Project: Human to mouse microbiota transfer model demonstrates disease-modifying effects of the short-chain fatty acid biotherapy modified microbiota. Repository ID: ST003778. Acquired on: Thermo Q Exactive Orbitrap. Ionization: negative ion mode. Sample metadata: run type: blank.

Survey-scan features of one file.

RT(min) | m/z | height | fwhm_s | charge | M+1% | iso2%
0.20 | 106.0408 | 9.6e5 | 4 | - | - | -
0.20 | 107.0360 | 2.3e5 | 5 | - | - | -
0.48 | 106.0408 | 6.3e5 | 6 | - | - | -
0.63 | 96.9695 | 2.5e5 | 33 | - | - | -
0.92 | 106.0408 | 6.9e5 | 7 | - | - | -
1.20 | 106.0408 | 7.8e5 | 7 | - | - | -
1.20 | 96.9695 | 2.2e5 | 19 | - | - | -
1.20 | 109.0404 | 1.9e5 | 15 | - | - | -
1.46 | 94.9804 | 5.8e5 | 80 | - | - | -
1.60 | 94.9803 | 5.0e5 | 4 | - | - | -
1.73 | 106.0408 | 2.5e6 | 6 | - | - | -
1.73 | 132.0565 | 2.2e5 | 6 | - | - | -
1.76 | 107.0360 | 4.5e5 | 6 | - | - | -
1.76 | 109.0404 | 4.3e5 | 6 | - | - | -
1.76 | 145.0515 | 2.9e5 | 6 | - | - | -
1.76 | 91.0299 | 2.2e5 | 7 | - | - | -
1.76 | 163.0621 | 2.1e5 | 7 | - | - | -
1.90 | 94.9804 | 6.2e5 | 17 | - | - | -
1.90 | 96.9695 | 2.6e5 | 28 | - | - | -
1.96 | 106.0408 | 7.7e5 | 4 | - | - | -
2.10 | 106.0409 | 8.0e5 | 7 | - | - | -
2.27 | 94.9804 | 7.2e5 | 32 | - | - | -
2.50 | 106.0408 | 6.5e5 | 5 | - | - | -
2.53 | 116.9283 | 3.4e5 | 99 | - | - | -
2.73 | 94.9804 | 7.4e5 | 19 | - | - | -
2.78 | 109.0404 | 5.7e5 | 4 | - | - | -
2.78 | 107.0360 | 5.3e5 | 4 | - | - | -
2.78 | 163.0621 | 3.2e5 | 6 | - | - | -
2.78 | 132.0564 | 2.6e5 | 8 | - | - | -
2.78 | 148.0513 | 1.9e5 | 7 | - | - | -
2.86 | 106.0408 | 1.1e6 | 8 | - | - | -
2.87 | 94.9804 | 9.1e5 | 10 | - | - | -
3.03 | 94.9803 | 9.7e5 | 4 | - | - | -
3.07 | 387.1555 | 5.2e5 | 16 | 1 | 22 | -
3.20 | 94.9804 | 1.0e6 | 10 | - | - | -
3.24 | 311.1682 | 3.0e5 | 18 | - | - | -
3.24 | 339.1994 | 2.0e5 | 20 | - | - | -
3.28 | 309.1734 | 2.3e5 | 18 | - | - | -
3.29 | 106.0408 | 7.1e5 | 4 | - | - | -
3.31 | 325.1838 | 3.2e5 | 17 | - | - | -
